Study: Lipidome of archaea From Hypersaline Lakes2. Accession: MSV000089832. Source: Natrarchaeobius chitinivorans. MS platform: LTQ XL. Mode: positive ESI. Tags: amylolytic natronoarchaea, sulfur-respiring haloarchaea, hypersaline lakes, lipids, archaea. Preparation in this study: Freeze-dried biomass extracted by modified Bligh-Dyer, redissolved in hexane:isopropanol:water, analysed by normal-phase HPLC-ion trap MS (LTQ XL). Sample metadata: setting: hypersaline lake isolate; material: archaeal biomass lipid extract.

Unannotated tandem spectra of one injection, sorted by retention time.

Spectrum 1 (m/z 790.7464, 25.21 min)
top, 70-100%	771.602
high, 30-70%	406.402; 772.616
mid, 10-30%	773.540
low, 0-10%	177.211; 265.307; 309.365; 313.307; 353.221; 357.297; 397.464; 407.471; 547.365; 683.614; 727.532; 774.693

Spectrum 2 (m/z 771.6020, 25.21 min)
top, 70-100%	313.252; 357.307; 547.444
high, 30-70%	177.215; 221.150; 265.153; 309.344; 397.480; 683.634; 727.493
mid, 10-30%	353.172; 358.377; 441.348; 485.412; 548.452; 595.560; 684.605; 728.570

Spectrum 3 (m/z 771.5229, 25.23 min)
top, 70-100%	313.352; 357.254; 547.382
high, 30-70%	177.146; 221.190; 265.301; 309.253; 353.290; 397.378; 683.555; 727.477
mid, 10-30%	161.194; 441.263; 485.390; 548.458; 665.316; 684.703; 728.651

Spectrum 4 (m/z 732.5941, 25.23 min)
top, 70-100%	547.355
mid, 10-30%	548.438; 715.555
low, 0-10%	177.193; 265.290; 309.269; 353.272; 459.406; 503.482; 714.899; 716.475

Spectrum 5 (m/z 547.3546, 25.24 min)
top, 70-100%	133.117; 177.153; 459.388
high, 30-70%	221.152; 265.150; 309.221; 353.333; 441.368; 503.418
mid, 10-30%	175.222; 267.301; 283.280; 327.389; 371.357; 397.224; 415.402; 504.289; 529.284

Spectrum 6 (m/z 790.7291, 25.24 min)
top, 70-100%	771.627
high, 30-70%	406.453; 772.657
mid, 10-30%	773.597
low, 0-10%	177.160; 221.188; 265.269; 309.254; 313.265; 353.254; 357.344; 407.451; 547.385; 683.609; 727.458; 774.663

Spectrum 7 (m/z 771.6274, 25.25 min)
top, 70-100%	357.311; 547.346
high, 30-70%	177.150; 221.206; 265.271; 309.324; 313.304; 353.151; 683.557; 727.590; 728.660
mid, 10-30%	358.436; 397.340; 441.308; 529.380; 551.735; 639.575; 684.641

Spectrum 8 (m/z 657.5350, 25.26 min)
top, 70-100%	287.232; 503.395
high, 30-70%	177.208; 221.226; 243.241; 265.195; 309.289; 353.299; 569.489; 613.436
mid, 10-30%	133.172; 161.159; 199.102; 227.245; 374.246; 441.379; 504.418; 614.637

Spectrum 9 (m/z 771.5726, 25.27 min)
top, 70-100%	357.241; 547.442; 683.571
high, 30-70%	221.266; 265.234; 309.288; 313.214; 353.258; 397.295; 727.612
mid, 10-30%	358.377; 441.392; 485.374; 548.523; 551.511; 639.641; 665.171; 684.584

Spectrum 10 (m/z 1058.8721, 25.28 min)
top, 70-100%	286.179
high, 30-70%	304.179; 1040.810
mid, 10-30%	268.151; 1022.782; 1041.921
low, 0-10%	226.224; 244.200; 250.240; 287.175; 387.247; 708.390; 709.504; 778.620; 921.853; 935.742; 936.861; 1023.936

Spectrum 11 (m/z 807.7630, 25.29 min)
top, 70-100%	373.289; 653.530; 733.583
high, 30-70%	211.176; 527.430; 654.645; 734.717; 789.626
mid, 10-30%	339.414; 356.878; 374.408; 423.470; 435.370; 509.348; 528.406; 790.686
low, 0-10%	355.251; 422.409

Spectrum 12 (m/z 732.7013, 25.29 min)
top, 70-100%	547.408
mid, 10-30%	548.436; 715.486
low, 0-10%	177.205; 265.236; 309.256; 353.368; 459.413; 503.508; 714.804; 716.480

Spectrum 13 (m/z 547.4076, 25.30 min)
top, 70-100%	133.134; 177.110
high, 30-70%	221.159; 265.229; 309.234; 353.284; 459.463; 503.429
mid, 10-30%	175.167; 223.251; 327.328; 371.366; 397.212; 415.290; 441.352; 460.435; 504.499; 529.274

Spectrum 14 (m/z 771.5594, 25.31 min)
top, 70-100%	313.272; 357.263; 547.393
high, 30-70%	177.197; 221.213; 265.179; 309.253; 353.226; 397.366; 683.604; 727.508
mid, 10-30%	267.198; 358.439; 441.374; 503.389; 529.351; 548.408; 639.572

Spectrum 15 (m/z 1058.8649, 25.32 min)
top, 70-100%	286.135
high, 30-70%	268.199; 304.110; 1040.874
mid, 10-30%	244.099; 708.502; 1042.009
low, 0-10%	250.181; 287.177; 305.208; 387.442; 709.418; 778.601; 921.961; 935.930; 1022.850; 1023.885; 1040.256

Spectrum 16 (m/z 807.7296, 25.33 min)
top, 70-100%	373.379; 653.613; 733.659
high, 30-70%	211.034; 357.366; 509.373; 527.460; 654.689; 789.584
mid, 10-30%	339.400; 358.407; 422.401; 435.356; 528.426; 734.768; 790.662
low, 0-10%	423.437; 788.643

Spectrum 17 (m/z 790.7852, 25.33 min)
top, 70-100%	406.445; 771.507
high, 30-70%	772.561
mid, 10-30%	773.610
low, 0-10%	177.082; 221.244; 265.188; 309.298; 313.287; 353.324; 357.281; 397.282; 441.369; 547.399; 727.707; 774.730

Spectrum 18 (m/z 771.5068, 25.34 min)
top, 70-100%	313.251; 357.323; 547.490
high, 30-70%	177.229; 221.261; 265.279; 309.325; 353.156; 397.353; 683.690; 727.550
mid, 10-30%	441.354; 485.301; 507.480; 548.492; 551.481; 639.587; 684.705

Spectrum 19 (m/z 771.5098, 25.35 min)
top, 70-100%	313.318; 547.311
high, 30-70%	221.232; 265.242; 309.263; 353.314; 357.262; 397.306; 683.525; 727.639
mid, 10-30%	177.093; 267.159; 358.307; 441.386; 485.477; 507.503; 639.690; 728.652

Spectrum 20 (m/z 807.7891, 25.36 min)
top, 70-100%	373.309; 653.573
high, 30-70%	357.378; 509.480; 527.521; 654.548; 733.635; 789.689
mid, 10-30%	211.141; 338.821; 358.424; 374.380; 435.404; 528.397; 734.634; 790.688
low, 0-10%	453.423; 510.523

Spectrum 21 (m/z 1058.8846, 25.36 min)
top, 70-100%	286.173
high, 30-70%	268.164; 304.182; 1040.794
mid, 10-30%	244.184; 708.466; 1022.940; 1041.851
low, 0-10%	226.178; 250.247; 287.298; 305.193; 387.376; 709.543; 778.539; 921.890; 935.966; 1023.989

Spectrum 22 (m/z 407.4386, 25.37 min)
top, 70-100%	360.417
mid, 10-30%	361.421

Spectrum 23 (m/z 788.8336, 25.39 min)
top, 70-100%	771.570
high, 30-70%	772.710
mid, 10-30%	406.426
low, 0-10%	221.162; 265.304; 309.203; 353.281; 357.301; 397.361; 547.459; 727.636; 751.571; 769.446

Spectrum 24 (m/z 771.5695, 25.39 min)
top, 70-100%	357.209; 547.463
high, 30-70%	177.178; 265.223; 309.213; 353.318; 397.348; 683.579; 727.547
mid, 10-30%	283.288; 441.245; 507.409; 548.537; 595.566; 639.564; 684.623; 728.650; 751.488

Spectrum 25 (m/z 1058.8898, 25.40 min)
top, 70-100%	286.276
high, 30-70%	268.220; 304.190; 1040.859
mid, 10-30%	708.523; 1022.703; 1041.876
low, 0-10%	226.281; 244.202; 250.128; 287.276; 305.193; 387.383; 709.436; 778.583; 921.875; 935.884; 1023.916

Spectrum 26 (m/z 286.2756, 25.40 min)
top, 70-100%	268.048
mid, 10-30%	244.221; 269.141
low, 0-10%	226.095; 240.212

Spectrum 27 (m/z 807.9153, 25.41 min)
top, 70-100%	653.585; 733.705
high, 30-70%	211.138; 357.220; 373.350; 509.420; 527.454; 654.709; 734.740; 789.637
mid, 10-30%	337.395; 339.400; 358.418; 435.371; 528.442; 592.527; 790.683; 805.659

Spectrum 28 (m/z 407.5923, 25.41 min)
top, 70-100%	360.324

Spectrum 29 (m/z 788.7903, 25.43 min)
top, 70-100%	771.533
high, 30-70%	772.629
mid, 10-30%	406.415
low, 0-10%	177.066; 221.258; 265.199; 309.221; 313.381; 353.401; 357.284; 404.409; 547.486; 727.717; 751.588; 769.509

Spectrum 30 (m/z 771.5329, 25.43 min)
top, 70-100%	357.228; 547.402
high, 30-70%	177.180; 221.145; 265.224; 309.256; 313.320; 353.367; 683.514; 727.546
mid, 10-30%	358.326; 397.320; 441.301; 459.358; 507.617; 548.443; 728.506; 751.541

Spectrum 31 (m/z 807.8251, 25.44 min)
top, 70-100%	357.313; 373.357; 527.355; 653.608; 733.644
high, 30-70%	211.121; 509.509; 654.548; 734.707; 789.625
mid, 10-30%	183.140; 337.385; 374.424; 435.459; 528.499; 592.538; 790.688; 805.714

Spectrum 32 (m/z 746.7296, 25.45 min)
top, 70-100%	729.656
high, 30-70%	730.619
mid, 10-30%	547.363
low, 0-10%	177.230; 221.118; 265.209; 309.279; 315.259; 353.261; 406.378; 407.396; 548.387; 631.651; 685.383; 709.577; 727.496; 728.983; 731.661

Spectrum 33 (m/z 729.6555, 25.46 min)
top, 70-100%	547.495
mid, 10-30%	177.216; 265.223; 309.324; 315.372; 353.305; 397.365; 548.546; 641.619; 685.606
low, 0-10%	271.134; 355.389; 459.379; 465.372; 503.386; 709.557; 710.570; 711.465

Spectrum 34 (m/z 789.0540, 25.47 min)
top, 70-100%	406.403; 771.625
high, 30-70%	772.580
mid, 10-30%	770.982
low, 0-10%	177.128; 265.158; 309.233; 313.352; 353.314; 357.355; 404.319; 547.510; 769.657

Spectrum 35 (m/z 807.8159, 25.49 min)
top, 70-100%	357.344; 373.280; 527.421; 653.570; 733.655
high, 30-70%	211.098; 509.435; 654.579; 734.622; 789.647
mid, 10-30%	339.398; 374.380; 435.310; 528.471; 592.545; 788.654; 790.683; 805.786

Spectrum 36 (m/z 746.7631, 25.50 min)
top, 70-100%	729.471
high, 30-70%	730.525
mid, 10-30%	547.377
low, 0-10%	177.187; 221.100; 265.281; 309.277; 315.259; 353.273; 378.408; 397.393; 406.482; 407.472; 548.387; 685.640; 709.522; 727.589; 731.652

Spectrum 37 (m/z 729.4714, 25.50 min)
top, 70-100%	547.314
mid, 10-30%	177.165; 221.187; 265.266; 309.304; 315.229; 397.356; 548.403; 641.465; 685.538
low, 0-10%	271.200; 353.302; 415.278; 441.335; 459.412; 503.520; 709.570; 711.075

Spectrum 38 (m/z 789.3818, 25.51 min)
top, 70-100%	406.390
mid, 10-30%	771.571; 772.591
low, 0-10%	770.931; 773.578

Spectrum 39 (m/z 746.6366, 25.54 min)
top, 70-100%	729.568
high, 30-70%	730.594
mid, 10-30%	547.342
low, 0-10%	221.146; 265.166; 309.385; 315.316; 353.194; 378.376; 406.376; 407.444; 548.407; 563.624; 685.424; 709.594; 727.303; 728.526; 731.581

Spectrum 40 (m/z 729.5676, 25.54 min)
top, 70-100%	547.414
mid, 10-30%	177.132; 221.144; 265.306; 309.315; 315.241; 353.201; 397.361; 441.317; 459.463; 548.414; 641.438; 685.581
low, 0-10%	271.121; 503.439; 597.517; 642.561; 686.684

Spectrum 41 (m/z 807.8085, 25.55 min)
top, 70-100%	653.548; 733.662
high, 30-70%	357.349; 373.312; 509.391; 527.449; 654.654; 789.588
mid, 10-30%	211.064; 337.364; 374.435; 422.388; 423.415; 435.462; 528.406; 592.545; 734.695; 790.726

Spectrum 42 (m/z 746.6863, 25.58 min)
top, 70-100%	729.468
high, 30-70%	730.517
mid, 10-30%	547.388
low, 0-10%	177.127; 221.075; 265.305; 309.276; 315.247; 353.405; 397.247; 406.438; 407.493; 548.421; 563.624; 685.544; 727.594; 731.661; 744.673

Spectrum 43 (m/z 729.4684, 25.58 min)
top, 70-100%	547.423
mid, 10-30%	177.126; 221.213; 265.204; 309.352; 315.355; 353.236; 441.328; 503.527; 548.438; 641.502; 685.560; 709.512
low, 0-10%	271.046; 397.310; 459.348; 485.303; 597.375

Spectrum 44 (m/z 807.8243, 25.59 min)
top, 70-100%	373.289; 653.576
high, 30-70%	357.396; 509.500; 527.356; 733.666; 789.596
mid, 10-30%	211.100; 337.375; 339.358; 374.405; 435.393; 592.495; 654.522; 734.616; 788.496; 790.720; 805.870

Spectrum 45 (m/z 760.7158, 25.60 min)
top, 70-100%	743.539
high, 30-70%	744.622
low, 0-10%	177.138; 265.273; 309.219; 329.290; 353.423; 378.447; 397.382; 547.390; 619.772; 699.533; 745.626

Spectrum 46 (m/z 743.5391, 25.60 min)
top, 70-100%	547.528
high, 30-70%	177.142; 221.208; 265.237; 285.242; 309.305; 329.248; 353.308; 397.318; 655.641; 699.481
mid, 10-30%	441.422; 479.481; 529.377; 548.560; 611.453; 656.701; 725.508

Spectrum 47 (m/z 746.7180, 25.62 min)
top, 70-100%	729.514
high, 30-70%	730.576
mid, 10-30%	547.397
low, 0-10%	221.206; 265.252; 309.269; 315.195; 353.196; 378.364; 397.399; 406.339; 407.408; 548.511; 563.630; 603.605; 685.600; 727.566; 731.638

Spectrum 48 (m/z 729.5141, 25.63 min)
top, 70-100%	547.396
mid, 10-30%	221.085; 265.259; 271.193; 309.158; 315.152; 353.229; 397.375; 459.423; 548.442; 641.461; 685.627
low, 0-10%	441.331; 485.458; 509.417; 529.382; 597.472; 711.605

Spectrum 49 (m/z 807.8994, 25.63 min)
top, 70-100%	373.341; 527.489; 653.530
high, 30-70%	357.278; 509.367; 654.726; 733.702; 734.669; 789.656
mid, 10-30%	211.111; 339.364; 358.380; 374.374; 435.335; 528.507; 788.808; 790.643; 805.745

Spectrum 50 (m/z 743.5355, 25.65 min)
top, 70-100%	547.378
high, 30-70%	255.286; 265.191; 285.314; 309.331; 329.308; 353.266; 655.550; 699.548
mid, 10-30%	221.223; 397.425; 435.367; 441.326; 479.532; 503.497; 523.465; 611.617; 656.628

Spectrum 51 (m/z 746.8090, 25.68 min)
top, 70-100%	729.579
high, 30-70%	730.539
mid, 10-30%	547.452
low, 0-10%	177.060; 221.175; 265.281; 309.341; 353.309; 397.214; 406.354; 548.451; 563.674; 603.713; 604.775; 605.658; 685.547; 727.534; 731.554

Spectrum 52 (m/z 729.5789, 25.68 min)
top, 70-100%	547.476
mid, 10-30%	177.146; 221.196; 265.252; 271.146; 309.300; 315.269; 353.294; 397.245; 441.342; 548.511; 641.547; 685.491
low, 0-10%	311.209; 459.425; 485.333; 503.389; 642.578

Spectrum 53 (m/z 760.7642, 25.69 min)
top, 70-100%	743.554
high, 30-70%	744.616
mid, 10-30%	406.397
low, 0-10%	177.214; 221.204; 265.296; 285.299; 309.267; 329.299; 353.277; 378.461; 547.321; 617.614; 699.524; 745.682

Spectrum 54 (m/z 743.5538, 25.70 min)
top, 70-100%	329.190; 547.475
high, 30-70%	255.319; 265.206; 309.254; 397.226; 655.536; 699.624
mid, 10-30%	223.204; 330.238; 353.308; 441.334; 479.545; 548.447; 611.549; 637.404; 656.572; 700.635

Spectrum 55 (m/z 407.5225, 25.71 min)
top, 70-100%	360.425
mid, 10-30%	361.406
low, 0-10%	362.406

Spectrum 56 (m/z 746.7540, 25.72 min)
top, 70-100%	729.576
high, 30-70%	730.560
mid, 10-30%	547.430; 563.646; 603.706
low, 0-10%	177.193; 221.198; 265.209; 309.332; 353.292; 406.404; 407.455; 548.491; 604.674; 605.597; 606.585; 727.611; 731.526

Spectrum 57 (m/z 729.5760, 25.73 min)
top, 70-100%	547.391
mid, 10-30%	177.184; 221.164; 265.200; 271.111; 309.344; 315.198; 353.206; 397.396; 441.406; 548.340; 641.538; 685.521
low, 0-10%	255.318; 503.400; 535.195; 623.446; 686.497

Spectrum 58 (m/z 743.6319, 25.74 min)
top, 70-100%	329.265; 547.448
high, 30-70%	177.088; 221.154; 265.206; 285.297; 309.211; 353.293; 397.287; 655.614; 699.589
mid, 10-30%	441.404; 479.565; 593.388; 611.341; 656.692; 700.556; 725.383

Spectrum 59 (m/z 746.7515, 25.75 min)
top, 70-100%	729.489
high, 30-70%	603.622; 730.511
mid, 10-30%	547.428; 563.596; 604.628; 605.641
low, 0-10%	221.175; 265.228; 309.211; 315.284; 353.325; 406.457; 407.433; 548.399; 606.715; 727.701; 731.635

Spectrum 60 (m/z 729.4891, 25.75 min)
top, 70-100%	547.389
high, 30-70%	177.123; 221.272
mid, 10-30%	265.270; 271.194; 309.298; 315.251; 353.383; 397.140; 441.259; 503.336; 548.509; 641.567; 685.431
low, 0-10%	485.332; 529.471; 579.345; 711.490
